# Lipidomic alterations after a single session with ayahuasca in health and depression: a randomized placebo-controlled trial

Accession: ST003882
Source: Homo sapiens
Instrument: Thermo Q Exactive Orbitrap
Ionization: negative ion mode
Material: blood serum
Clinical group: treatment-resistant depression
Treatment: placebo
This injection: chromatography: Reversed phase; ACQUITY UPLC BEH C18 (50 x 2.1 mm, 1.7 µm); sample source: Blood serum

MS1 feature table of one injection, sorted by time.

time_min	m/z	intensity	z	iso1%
1.41	625.164	8.4e4	-	-
1.41	352.883	7.0e4	-	-
1.42	158.989	3.4e5	-	-
1.42	330.901	2.1e5	-	-
1.42	412.905	2.0e5	-	-
1.42	146.960	1.3e5	-	-
1.42	122.033	8.8e4	-	-
1.42	172.950	8.2e4	-	-
1.42	494.907	7.6e4	-	-
1.43	320.997	2.8e5	-	-
1.43	270.935	1.8e5	-	-
1.45	533.275	4.1e5	1	36
1.45	689.176	1.3e5	-	-
1.45	172.966	9.1e4	-	-
1.46	214.968	8.1e4	-	-
1.47	434.941	7.2e4	-	-
1.48	753.188	1.0e5	-	-
1.53	817.201	7.4e4	-	-
1.53	406.936	7.3e4	-	-
1.55	469.140	2.4e5	1	30
1.55	146.971	1.4e5	-	-
1.55	431.183	9.5e4	-	-
1.56	339.290	9.4e4	-	-
1.56	125.900	8.6e4	-	-
1.57	233.978	1.6e5	-	-
1.57	364.928	7.7e4	-	-
1.57	374.949	7.3e4	-	-
1.58	293.125	4.5e5	-	-
1.58	225.186	1.9e5	-	-
1.58	470.279	7.3e4	-	-
1.62	654.808	9.5e4	-	-
1.62	172.950	8.5e4	-	-
1.62	167.071	7.8e4	-	-
1.63	172.966	9.9e4	-	-
1.63	436.858	9.1e4	-	-
1.63	456.843	6.7e4	-	-
1.64	254.907	1.1e5	-	-
1.64	215.165	6.7e4	-	-
1.66	346.878	2.4e5	-	-
1.66	435.861	1.1e5	-	-
1.67	293.945	1.0e5	-	-
1.68	307.993	1.9e5	-	-
1.68	512.838	1.0e5	-	-
1.68	257.103	6.7e4	-	-
1.69	146.960	1.6e5	-	-
1.69	144.028	1.5e5	-	-
1.69	457.236	1.3e5	1	41
1.69	125.900	1.0e5	-	-
1.69	236.953	8.9e4	-	-
1.69	396.146	7.2e4	-	-
1.69	146.919	7.1e4	-	-
1.69	251.148	7.0e4	-	-
1.71	336.893	8.2e4	-	-
1.72	130.992	1.1e5	-	-
1.72	236.992	8.1e4	-	-
1.72	519.240	7.5e4	-	-
1.74	315.927	3.5e5	-	-
1.74	188.897	1.9e5	-	-
1.74	365.889	8.7e4	-	-
1.74	111.020	7.3e4	-	-
1.76	452.872	9.9e4	-	-
1.76	139.007	8.9e4	-	-
1.76	122.025	8.4e4	-	-
1.77	311.901	3.2e5	-	-
1.77	293.891	2.9e5	-	-
1.77	125.043	1.1e5	-	-
1.77	172.950	8.9e4	-	-
1.78	229.144	7.5e4	-	-
1.79	494.828	8.4e4	-	-
1.81	561.307	3.6e5	1	33
1.81	393.904	1.3e5	-	-
1.81	348.875	1.1e5	-	-
1.82	434.861	4.0e5	-	-
1.82	546.259	1.4e5	-	-
1.82	190.894	1.3e5	-	-
1.82	357.974	7.3e4	-	-
1.83	334.896	1.7e5	-	-
1.83	373.897	1.5e5	-	-
1.83	442.867	9.8e4	-	-
1.83	442.265	7.5e4	-	-
1.83	175.954	6.7e4	-	-
1.84	469.885	1.7e5	-	-
1.84	144.028	1.7e5	-	-
1.84	572.805	9.9e4	-	-
1.84	412.874	8.5e4	-	-
1.84	172.950	8.4e4	-	-
1.87	146.972	1.4e5	-	-
1.87	147.013	7.3e4	-	-
1.87	225.113	6.6e4	-	-
1.88	146.960	1.4e5	-	-
1.88	256.965	8.4e4	-	-
1.89	168.002	1.1e5	-	-
1.89	176.929	8.5e4	-	-
1.90	301.217	1.7e5	-	-
1.90	440.894	1.2e5	-	-
1.90	518.871	1.2e5	-	-
1.90	374.920	1.1e5	-	-
1.90	240.945	1.0e5	-	-
1.90	176.984	9.3e4	-	-
1.90	171.027	9.0e4	-	-
1.90	149.061	8.8e4	-	-
1.90	116.080	8.7e4	-	-
1.90	516.889	8.2e4	-	-
1.90	494.908	6.7e4	-	-
1.92	200.945	4.5e5	-	-
1.92	633.035	4.5e5	-	-
1.92	500.916	4.1e5	-	-
1.92	522.952	3.9e5	1	21
1.92	263.012	3.4e5	-	-
1.92	485.003	3.3e5	-	-
1.92	427.018	3.0e5	-	-
1.92	500.970	2.9e5	-	-
1.92	181.009	2.9e5	-	-
1.92	582.918	2.7e5	-	-
1.92	537.016	2.2e5	-	-
1.92	280.979	2.2e5	-	-
1.92	129.976	2.1e5	-	-
1.92	444.985	2.0e5	-	-
1.92	715.038	1.8e5	-	-
1.92	582.972	1.6e5	-	-
1.92	567.006	1.5e5	-	-
1.92	297.008	1.5e5	-	-
1.92	410.987	1.5e5	-	-
1.92	396.876	1.4e5	-	-
1.92	578.892	1.4e5	-	-
1.92	300.009	1.3e5	-	-
1.92	660.841	1.2e5	-	-
1.92	664.922	1.2e5	-	-
1.92	446.954	1.1e5	-	-
1.92	194.988	1.0e5	-	-
1.92	282.976	9.4e4	-	-
1.92	638.859	8.5e4	-	-
1.92	404.897	7.9e4	-	-
1.92	366.993	6.7e4	-	-
1.93	463.012	4.4e5	-	-
1.93	478.934	4.4e5	1	22
1.93	362.981	3.7e5	-	-
1.93	127.996	3.6e5	-	-
1.93	282.948	3.5e5	-	-
1.93	255.960	2.7e5	-	-
1.93	118.969	2.7e5	-	-
1.93	604.955	2.5e5	-	-
1.93	194.940	2.1e5	-	-
1.93	364.951	2.0e5	-	-
1.93	545.015	1.5e5	-	-
1.93	556.856	1.3e5	1	47
1.93	344.930	1.3e5	-	-
1.93	198.975	1.1e5	-	-
1.93	492.990	1.1e5	-	-
1.93	163.040	1.0e5	-	-
1.93	456.922	9.2e4	-	-
1.93	371.170	8.9e4	-	-
1.93	417.322	8.8e4	-	-
1.93	522.897	8.5e4	-	-
1.93	407.187	8.3e4	-	-
1.93	277.943	7.3e4	-	-
1.93	660.895	7.3e4	-	-
1.94	496.890	2.3e5	1	40
1.94	256.958	2.1e5	-	-
1.94	426.933	1.0e5	-	-
1.94	560.936	9.5e4	-	-
1.94	131.061	8.9e4	-	-
1.94	616.823	7.7e4	-	-
1.95	174.002	1.4e5	-	-
1.95	314.982	1.3e5	-	-
1.95	474.908	1.1e5	-	-
1.95	172.106	7.5e4	-	-
1.95	337.909	7.5e4	-	-
1.95	493.338	6.8e4	-	-
1.95	117.056	6.7e4	-	-
1.97	414.887	4.3e5	-	-
1.97	197.963	3.0e5	-	-
1.97	148.970	2.9e5	-	-
1.97	144.028	2.5e5	-	-
1.97	230.028	1.9e5	-	-
1.97	337.236	8.9e4	-	-
1.97	155.032	8.7e4	-	-
1.97	373.186	8.6e4	-	-
1.97	345.155	8.2e4	-	-
1.97	415.234	7.1e4	-	-
1.98	327.000	8.1e4	-	-
1.98	456.843	7.4e4	-	-
1.98	375.166	6.7e4	-	-
2.03	334.993	9.2e4	-	-
2.04	171.066	7.8e4	-	-
2.05	247.170	1.1e5	-	-
2.07	534.820	9.5e4	-	-
2.07	339.290	7.5e4	-	-
2.08	356.976	1.2e5	-	-
2.09	172.965	9.6e4	-	-
2.09	125.900	8.8e4	-	-
2.10	146.972	1.3e5	-	-
2.10	470.828	7.4e4	-	-
2.11	330.956	1.4e5	-	-
2.11	475.853	8.4e4	-	-
2.11	254.949	6.7e4	-	-
2.14	251.148	7.5e4	-	-
2.16	271.228	8.6e4	-	-
2.16	452.294	7.5e4	-	-
2.16	231.087	6.7e4	-	-
2.18	309.205	9.8e4	-	-
2.20	230.935	7.2e4	-	-
2.23	409.236	9.5e4	-	-
2.24	139.007	7.6e4	-	-
2.25	360.879	6.8e4	-	-
2.26	122.033	9.2e4	-	-
2.29	146.972	1.4e5	-	-
2.29	352.938	1.0e5	-	-
2.30	330.902	1.8e5	-	-
2.30	408.879	9.4e4	-	-
2.30	162.940	7.7e4	-	-
2.31	158.989	3.1e5	-	-
2.31	270.935	1.3e5	-	-
2.31	142.975	1.0e5	-	-
2.31	430.860	1.0e5	-	-
2.31	589.338	9.3e4	-	-
2.31	172.965	8.4e4	-	-
2.31	153.092	7.3e4	-	-
2.31	374.949	6.9e4	-	-
2.31	474.908	6.6e4	-	-
2.32	171.020	1.1e5	-	-
2.35	146.960	1.2e5	-	-
2.36	375.894	2.1e5	-	-
2.36	255.124	6.6e4	-	-
2.37	315.927	4.3e5	-	-
2.37	125.900	7.5e4	-	-
2.37	298.156	7.3e4	-	-
2.37	470.885	7.2e4	-	-
2.39	140.973	1.5e5	-	-
2.39	307.122	1.4e5	-	-
2.41	335.220	9.9e4	-	-
2.44	349.205	7.7e4	-	-
2.45	512.838	1.4e5	-	-
2.45	172.950	9.8e4	-	-
2.45	145.087	8.3e4	-	-
2.46	293.891	3.8e5	-	-
2.46	172.965	8.6e4	-	-
2.47	146.972	1.2e5	-	-
2.50	129.019	1.0e5	-	-
2.50	412.824	7.1e4	-	-
2.51	172.950	8.4e4	-	-
2.51	136.936	8.0e4	-	-
2.52	550.769	7.0e4	-	-
2.52	257.103	7.0e4	-	-
2.53	435.861	1.4e5	-	-
2.53	173.045	7.3e4	-	-
2.55	140.971	1.3e5	-	-
2.56	218.963	1.0e5	-	-
2.56	283.191	7.4e4	-	-
2.57	300.912	1.0e5	-	-
2.60	399.220	7.2e4	-	-
2.61	385.236	1.2e5	-	-
2.61	212.928	6.9e4	-	-
2.61	291.197	6.8e4	-	-
2.62	146.971	1.2e5	-	-
2.63	146.960	1.2e5	-	-
2.63	294.942	7.3e4	-	-
2.63	493.338	7.3e4	-	-
2.66	125.900	9.9e4	-	-
2.66	172.966	9.0e4	-	-
2.66	165.019	8.9e4	-	-
2.66	172.950	7.6e4	-	-
2.66	146.918	6.8e4	-	-
2.68	290.883	6.9e4	-	-
2.72	311.901	3.9e5	-	-
2.72	146.960	1.2e5	-	-
2.73	141.011	3.0e5	-	-
2.73	141.061	1.4e5	-	-
2.73	403.197	6.7e4	-	-
2.76	140.972	1.4e5	-	-
2.76	654.808	1.0e5	-	-
2.77	371.868	2.1e5	-	-
2.77	146.972	1.3e5	-	-
2.77	436.858	9.3e4	-	-
2.78	144.028	8.4e4	-	-
2.79	352.857	7.7e4	-	-
2.79	117.019	6.9e4	-	-
2.81	274.972	4.3e5	-	-
2.81	572.805	1.6e5	-	-
2.83	175.097	7.6e4	-	-
2.83	339.290	7.3e4	-	-
2.84	140.973	1.2e5	-	-
2.86	172.950	7.4e4	-	-
2.87	125.900	8.4e4	-	-
2.87	471.882	7.1e4	-	-
2.88	141.012	2.7e5	-	-
2.88	146.972	1.3e5	-	-
2.88	448.846	1.3e5	-	-
2.88	235.921	7.4e4	-	-
2.89	312.899	2.9e5	-	-
2.89	508.812	1.4e5	-	-
2.89	172.966	9.0e4	-	-
2.89	443.240	8.5e4	-	-
2.89	431.835	8.0e4	-	-
2.89	350.850	7.2e4	-	-
2.90	434.861	4.4e5	-	-
2.90	221.067	8.1e4	-	-
2.90	214.968	6.8e4	-	-
2.92	453.198	9.6e4	-	-
2.94	494.828	1.2e5	-	-
2.94	111.020	7.2e4	-	-
2.94	117.056	7.0e4	-	-
2.97	249.150	7.9e4	-	-
2.98	211.931	8.5e4	-	-
2.98	493.338	7.3e4	-	-
2.98	333.155	7.0e4	-	-
3.00	141.061	1.4e5	-	-
3.00	293.945	1.3e5	-	-
3.00	259.119	7.2e4	-	-
3.02	283.191	7.2e4	-	-
3.03	140.974	9.2e4	-	-
3.04	372.865	1.6e5	-	-
3.04	352.948	1.3e5	-	-
3.04	524.278	1.2e5	-	-
3.05	329.160	7.1e4	-	-
3.07	392.906	3.6e5	-	-
3.07	430.835	2.0e5	-	-
3.07	246.994	9.3e4	-	-
3.07	229.108	6.7e4	-	-
3.08	329.248	2.8e5	1	25
3.08	397.930	7.6e4	-	-
3.09	130.992	1.8e5	-	-
3.09	141.063	1.2e5	-	-
3.09	452.873	8.5e4	-	-
3.10	348.275	1.4e5	-	-
3.11	337.143	2.3e5	-	-
3.11	146.918	6.7e4	-	-
3.13	339.139	1.0e5	-	-
3.13	134.865	8.0e4	-	-
3.14	294.888	2.6e5	-	-
3.14	123.056	7.8e4	-	-
3.15	347.171	2.4e5	-	-
3.15	216.987	9.4e4	-	-
3.15	310.956	8.6e4	-	-
3.15	357.192	7.6e4	-	-
3.15	434.955	7.2e4	-	-
3.16	470.279	1.2e5	-	-
3.16	371.170	7.6e4	-	-
3.16	229.144	6.9e4	-	-
3.18	547.863	1.3e5	-	-
3.19	376.944	9.4e4	-	-
3.20	161.045	8.3e4	-	-
3.21	271.119	8.4e4	-	-
3.23	141.011	2.7e5	-	-
3.23	500.278	1.4e5	-	-
3.23	172.950	8.1e4	-	-
3.23	287.045	6.7e4	-	-
3.24	274.879	9.4e4	-	-
3.24	396.146	7.1e4	-	-
3.25	234.929	1.1e5	-	-
3.26	205.160	6.7e4	-	-
3.28	217.087	1.8e5	-	-
3.28	146.972	1.4e5	-	-
3.28	276.931	9.7e4	-	-
3.28	131.061	7.1e4	-	-
3.29	216.916	1.5e5	-	-
3.29	146.960	1.5e5	-	-
3.29	452.294	7.9e4	-	-
3.29	494.898	7.5e4	-	-
3.29	368.903	7.2e4	-	-
3.29	230.028	7.0e4	-	-
3.30	187.134	1.0e5	-	-
3.30	472.917	8.3e4	-	-
3.30	286.951	7.5e4	-	-
3.30	225.113	7.3e4	-	-
3.31	141.011	2.7e5	-	-
3.31	314.980	2.2e5	-	-
3.31	267.233	2.1e5	-	-
3.31	410.162	7.1e4	-	-
3.33	390.914	2.3e5	-	-
3.33	146.972	1.3e5	-	-
3.33	271.228	8.0e4	-	-
3.34	532.981	1.8e5	-	-
3.34	194.928	1.1e5	-	-
3.34	519.279	7.1e4	-	-
3.35	389.182	6.8e4	-	-
3.36	216.919	1.9e5	-	-
3.36	125.900	9.9e4	-	-
3.36	125.043	8.7e4	-	-
3.37	330.892	2.4e5	-	-
3.37	201.016	9.6e4	-	-
3.37	492.962	7.1e4	-	-
3.39	216.994	3.9e5	-	-
3.39	216.989	2.1e5	-	-
3.39	330.947	1.7e5	-	-
3.39	224.993	1.5e5	-	-
3.40	156.998	3.2e5	-	-
3.40	457.998	1.4e5	-	-
3.41	219.999	1.1e5	-	-
3.41	163.040	8.0e4	-	-
3.41	178.951	7.7e4	-	-
3.41	367.886	7.5e4	-	-
3.42	287.911	3.5e5	-	-
3.42	343.037	3.1e5	-	-
3.42	264.946	2.0e5	-	-
3.42	345.034	1.0e5	-	-
3.42	217.020	9.4e4	-	-
3.42	599.006	7.6e4	-	-
3.43	379.004	3.7e5	-	-
3.43	538.998	2.3e5	-	-
